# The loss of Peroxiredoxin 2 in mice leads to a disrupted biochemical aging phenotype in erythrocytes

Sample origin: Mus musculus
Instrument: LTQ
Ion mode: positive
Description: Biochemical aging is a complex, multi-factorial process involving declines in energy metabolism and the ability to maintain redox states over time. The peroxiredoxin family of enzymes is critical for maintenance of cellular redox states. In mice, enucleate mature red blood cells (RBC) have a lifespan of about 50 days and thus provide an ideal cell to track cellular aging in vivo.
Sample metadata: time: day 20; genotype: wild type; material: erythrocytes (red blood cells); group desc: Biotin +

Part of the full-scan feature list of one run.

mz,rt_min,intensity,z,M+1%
645.0,4.84,5.4e5,1,48
630.3,4.84,4.3e5,-,-
761.5,4.84,3.0e5,-,-
634.8,4.84,1.4e5,1,38
763.6,4.84,1.3e5,-,-
758.0,4.84,1.1e5,1,35
642.2,4.84,1.1e5,-,-
628.4,4.84,1.1e5,-,-
562.5,4.84,8.3e4,-,-
543.7,4.84,7.9e4,-,-
958.3,4.84,7.2e4,1,76
636.4,4.84,6.0e4,-,-
765.4,4.84,6.0e4,-,-
659.7,4.85,3.7e5,1,60
661.3,4.85,2.9e5,-,-
654.0,4.85,2.1e5,-,-
789.1,4.85,2.0e5,1,44
568.9,4.85,1.9e5,-,-
657.0,4.85,1.8e5,1,30
568.1,4.85,1.7e5,-,-
561.9,4.85,1.7e5,-,-
787.8,4.85,1.5e5,-,-
772.2,4.85,1.5e5,-,-
563.2,4.85,1.1e5,-,-
649.2,4.85,1.0e5,-,-
775.8,4.85,9.8e4,1,39
643.5,4.85,9.1e4,-,-
557.0,4.85,6.4e4,-,-
576.1,4.85,5.9e4,-,-
784.5,4.85,5.8e4,-,-
652.7,4.85,3.2e5,-,-
675.1,4.85,3.2e5,1,29
580.6,4.85,2.9e5,-,-
667.9,4.85,2.8e5,1,54
667.0,4.85,2.7e5,-,-
682.6,4.85,2.3e5,1,49
582.0,4.85,2.1e5,-,-
674.3,4.85,1.9e5,-,-
805.6,4.85,1.7e5,1,34
574.3,4.85,1.5e5,-,-
788.2,4.85,1.5e5,-,-
797.6,4.85,1.2e5,-,-
796.8,4.85,1.2e5,-,-
798.4,4.85,1.1e5,1,16
662.9,4.85,1.1e5,-,-
673.2,4.85,8.0e4,-,-
793.4,4.85,7.5e4,-,-
665.6,4.85,7.1e4,-,-
588.8,4.85,6.1e4,-,-
671.1,4.85,6.1e4,-,-
587.0,4.86,3.0e5,-,-
681.6,4.86,2.5e5,-,-
697.2,4.86,2.1e5,1,19
593.2,4.86,1.7e5,-,-
696.3,4.86,1.6e5,-,-
581.3,4.86,1.4e5,-,-
704.5,4.86,1.0e5,-,-
815.4,4.86,1.0e5,1,62
678.8,4.86,8.3e4,-,-
687.2,4.86,8.1e4,-,-
823.2,4.86,7.8e4,-,-
833.3,4.86,7.3e4,1,43
824.0,4.86,7.0e4,1,83
677.8,4.86,6.2e4,-,-
595.1,4.86,5.7e4,-,-
607.2,4.87,1.5e5,-,-
612.0,4.87,1.3e5,-,-
597.2,4.87,9.6e4,-,-
712.7,4.87,7.9e4,-,-
711.0,4.87,6.3e4,-,-
693.6,4.87,6.1e4,-,-
691.1,4.87,5.8e4,-,-
454.1,4.87,5.7e4,-,-
619.8,4.87,9.3e4,-,-
725.7,4.87,9.3e4,-,-
618.4,4.87,8.2e4,-,-
733.1,4.87,6.5e4,1,53
718.2,4.87,5.7e4,-,-
186.2,4.89,9.0e4,-,-
404.0,4.91,8.8e4,1,24
225.2,4.92,1.5e5,1,21
218.1,4.92,6.7e4,-,-
304.3,4.93,6.9e4,1,32
542.2,4.94,9.6e4,1,34
498.2,4.94,6.7e4,1,33
547.4,4.94,5.7e4,1,36
377.3,4.95,8.7e4,1,27
399.3,4.95,6.8e4,1,34
394.4,5.00,6.6e4,-,-
311.2,5.01,6.2e4,-,-
332.3,5.03,1.2e5,1,31
248.0,5.04,2.1e5,1,22
231.1,5.04,1.0e5,-,-
253.2,5.04,8.1e4,-,-
292.0,5.04,3.8e5,1,18
297.1,5.04,1.9e5,1,18
232.0,5.07,3.8e5,1,17
263.9,5.07,2.4e5,1,20
269.2,5.07,1.7e5,1,25
215.1,5.07,1.1e5,-,-
418.4,5.07,7.3e4,-,-
234.0,5.08,1.1e5,-,-
254.1,5.08,9.4e4,-,-
286.0,5.08,8.9e4,1,30
291.2,5.08,7.7e4,-,-
237.2,5.08,6.1e4,1,25
454.0,5.09,6.0e4,-,-
432.0,5.09,2.4e6,1,23
437.2,5.09,5.1e5,1,30
474.0,5.09,1.7e5,1,33
446.2,5.09,1.2e5,1,30
431.3,5.10,2.7e5,-,-
850.7,5.10,7.5e4,1,53
165.0,5.10,6.4e4,-,-
239.1,5.11,1.1e5,-,-
400.4,5.11,1.1e5,-,-
217.1,5.11,8.3e4,-,-
251.1,5.11,1.1e5,-,-
330.1,5.11,6.3e4,-,-
426.1,5.11,6.0e4,-,-
417.3,5.12,9.4e4,-,-
358.4,5.12,6.4e4,-,-
399.3,5.12,5.9e4,-,-
262.0,5.14,2.2e6,1,16
245.1,5.14,8.3e5,-,-
267.2,5.14,5.4e5,1,15
261.3,5.14,2.7e5,-,-
510.4,5.14,1.0e5,-,-
362.1,5.14,9.8e4,1,34
216.1,5.14,9.3e4,-,-
511.4,5.14,8.9e4,-,-
367.3,5.15,1.0e5,-,-
258.0,5.15,5.8e4,-,-
435.5,5.15,9.8e4,-,-
387.2,5.15,6.9e4,-,-
412.1,5.15,5.9e4,-,-
246.0,5.16,3.5e6,1,16
277.8,5.16,2.7e6,1,14
283.2,5.16,1.2e6,1,14
229.2,5.16,1.1e6,1,16
228.4,5.16,3.1e5,-,-
277.1,5.16,2.0e5,-,-
542.6,5.16,1.2e5,-,-
700.7,5.16,8.3e4,1,49
251.2,5.17,2.8e5,1,17
260.1,5.17,6.5e4,-,-
398.2,5.17,7.3e4,-,-
336.9,5.18,6.6e5,1,15
354.2,5.19,1.4e7,1,19
359.3,5.19,4.8e6,1,20
389.3,5.19,1.8e5,-,-
472.2,5.19,8.0e4,1,30
384.2,5.19,2.2e5,1,29
336.2,5.19,8.3e4,-,-
375.3,5.19,8.1e4,-,-
466.0,5.19,6.7e4,-,-
324.3,5.20,1.7e7,1,22
323.6,5.20,2.4e6,-,-
346.3,5.20,1.8e6,1,23
647.1,5.20,1.1e6,-,-
669.2,5.20,8.1e5,1,43
377.5,5.20,3.4e5,-,-
345.4,5.20,1.6e5,-,-
322.4,5.20,1.5e5,-,-
376.3,5.20,1.1e5,-,-
764.0,5.20,7.5e4,-,-
383.0,5.21,2.0e5,-,-
417.3,5.21,1.1e5,-,-
321.3,5.21,6.9e4,-,-
764.6,5.21,5.9e4,-,-
746.3,5.21,1.1e5,-,-
426.2,5.23,7.7e4,-,-
407.4,5.23,5.8e4,-,-
367.3,5.24,1.5e5,-,-
260.1,5.24,1.3e5,1,28
368.3,5.24,8.9e4,-,-
362.1,5.24,8.6e4,-,-
413.3,5.24,7.9e4,-,-
243.2,5.24,6.4e4,-,-
297.3,5.24,5.8e4,-,-
792.3,5.25,1.0e5,1,64
411.5,5.25,7.8e4,-,-
230.1,5.25,7.6e4,-,-
213.2,5.25,6.4e4,-,-
863.0,5.27,6.5e4,1,66
435.6,5.27,4.0e5,1,26
322.3,5.27,1.2e5,-,-
423.1,5.27,8.5e4,-,-
477.3,5.27,6.6e4,-,-
329.9,5.28,5.8e5,1,22
313.0,5.28,1.4e5,1,29
752.8,5.28,1.4e5,1,52
335.2,5.28,1.1e5,-,-
371.9,5.28,9.9e4,1,38
747.2,5.28,8.5e4,1,67
329.3,5.28,8.4e4,-,-
857.9,5.28,8.2e4,-,-
337.1,5.28,6.5e4,-,-
441.3,5.29,3.5e5,1,32
853.3,5.29,2.4e5,-,-
